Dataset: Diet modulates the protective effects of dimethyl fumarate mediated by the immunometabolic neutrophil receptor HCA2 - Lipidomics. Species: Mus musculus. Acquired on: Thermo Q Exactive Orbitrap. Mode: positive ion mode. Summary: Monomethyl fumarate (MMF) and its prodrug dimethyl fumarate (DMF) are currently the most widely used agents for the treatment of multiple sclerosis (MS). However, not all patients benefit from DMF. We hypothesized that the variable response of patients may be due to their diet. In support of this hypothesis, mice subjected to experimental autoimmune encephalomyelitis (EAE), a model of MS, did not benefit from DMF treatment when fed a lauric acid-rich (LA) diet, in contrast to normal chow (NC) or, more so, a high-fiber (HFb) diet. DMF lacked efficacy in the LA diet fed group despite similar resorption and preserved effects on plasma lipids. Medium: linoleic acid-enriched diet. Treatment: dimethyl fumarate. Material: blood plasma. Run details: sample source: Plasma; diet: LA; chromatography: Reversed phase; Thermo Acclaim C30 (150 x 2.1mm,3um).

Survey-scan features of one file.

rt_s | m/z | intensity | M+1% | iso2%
670 | 1504.126 | 5.6e6 | 84 | -
670 | 718.536 | 4.6e6 | - | -
670 | 786.418 | 3.4e6 | - | -
670 | 786.016 | 2.8e6 | - | -
670 | 2409.782 | 2.5e6 | - | -
670 | 2028.482 | 2.3e6 | - | -
670 | 2016.976 | 2.0e6 | 142 | -
670 | 2411.773 | 2.0e6 | - | -
670 | 2422.286 | 1.4e6 | - | -
670 | 1529.138 | 1.4e6 | - | -
673 | 2358.284 | 1.3e7 | 364 | -
673 | 2752.587 | 9.0e6 | - | -
673 | 1571.981 | 9.0e6 | 105 | 47
673 | 1964.993 | 8.9e6 | 247 | -
673 | 1572.410 | 7.5e6 | 107 | -
673 | 1975.979 | 6.4e6 | 269 | -
673 | 2763.074 | 5.3e6 | - | -
673 | 393.043 | 4.0e6 | 47 | -
673 | 393.294 | 3.9e6 | - | -
673 | 2410.271 | 2.4e6 | 132 | -
673 | 269.918 | 1.8e6 | - | -
673 | 2422.767 | 1.7e6 | - | -
677 | 2763.576 | 7.0e6 | - | -
677 | 2774.574 | 5.9e6 | 67 | -
677 | 1530.138 | 3.6e6 | 99 | -
677 | 1599.654 | 3.5e6 | 79 | -
677 | 2378.256 | 2.9e6 | - | -
680 | 1583.187 | 7.7e6 | 165 | -
680 | 1986.971 | 6.0e6 | 320 | -
680 | 1190.393 | 5.5e6 | 127 | -
680 | 2392.766 | 5.2e6 | - | -
680 | 2393.275 | 4.7e6 | 101 | -
680 | 2774.068 | 4.6e6 | - | -
680 | 2361.282 | 3.5e6 | - | -
680 | 2368.268 | 3.1e6 | 203 | -
680 | 2367.763 | 2.9e6 | 220 | -
680 | 798.090 | 2.3e6 | - | -
683 | 1594.677 | 1.3e7 | 87 | -
683 | 1560.196 | 6.7e6 | 87 | 45
683 | 1536.101 | 2.9e6 | - | -
683 | 1586.660 | 2.8e6 | - | -
683 | 2001.475 | 2.5e6 | - | -
683 | 2373.757 | 2.4e6 | - | -
683 | 2021.969 | 2.2e6 | - | -
683 | 2001.976 | 1.9e6 | - | -
683 | 1606.686 | 1.8e6 | 175 | -
683 | 2022.469 | 1.7e6 | - | -
686 | 1201.381 | 8.7e6 | 150 | -
686 | 1651.170 | 5.4e6 | 99 | 65
686 | 1576.126 | 5.2e6 | 128 | 88
686 | 734.568 | 3.0e6 | 42 | -
686 | 790.532 | 2.9e6 | - | -
686 | 1629.170 | 2.4e6 | - | -
686 | 637.554 | 1.7e6 | - | -
686 | 2024.442 | 1.5e6 | - | -
686 | 1593.161 | 1.4e6 | - | -
686 | 1638.164 | 1.1e6 | - | -
690 | 882.605 | 6.2e6 | 56 | -
690 | 1468.891 | 3.2e6 | 98 | -
690 | 1618.170 | 3.0e6 | - | -
690 | 809.086 | 2.9e6 | - | -
690 | 1662.162 | 2.9e6 | 125 | 64
690 | 1606.192 | 2.8e6 | 115 | -
690 | 865.583 | 2.7e6 | - | -
690 | 806.567 | 1.8e6 | - | -
690 | 1673.151 | 1.8e6 | 128 | -
690 | 1188.877 | 1.6e6 | - | -
690 | 1581.671 | 1.2e6 | - | -
693 | 848.616 | 1.2e7 | 53 | 15
693 | 832.581 | 6.1e6 | - | -
693 | 831.636 | 5.2e6 | 54 | -
693 | 824.559 | 3.8e6 | 45 | -
693 | 771.641 | 2.9e6 | - | -
693 | 820.582 | 2.4e6 | 58 | -
693 | 1235.377 | 1.7e6 | 172 | -
693 | 1213.885 | 1.6e6 | 133 | -
697 | 818.603 | 6.6e6 | 59 | -
697 | 871.664 | 1.5e6 | - | -
697 | 753.612 | 1.1e6 | - | -
700 | 748.586 | 1.1e7 | 46 | -
700 | 745.624 | 4.8e6 | - | -
700 | 1583.211 | 2.4e6 | - | -
700 | 1215.895 | 1.3e6 | 74 | -
700 | 732.553 | 9.3e5 | - | -
703 | 1580.161 | 1.2e7 | 87 | 47
703 | 1644.191 | 9.6e6 | - | -
703 | 1694.207 | 9.1e6 | 100 | 57
703 | 1620.191 | 8.9e6 | 96 | -
703 | 1530.149 | 5.2e6 | 91 | -
703 | 752.560 | 4.2e6 | 43 | -
703 | 926.587 | 3.9e6 | - | -
703 | 797.589 | 3.4e6 | - | -
703 | 846.636 | 3.3e6 | 53 | -
703 | 884.615 | 2.4e6 | - | -
703 | 1602.134 | 2.3e6 | 125 | -
703 | 1227.394 | 2.3e6 | - | -
703 | 1683.203 | 2.2e6 | - | -
703 | 1632.695 | 1.8e6 | 249 | -
703 | 874.573 | 1.6e6 | - | -
703 | 1701.185 | 1.5e6 | - | -
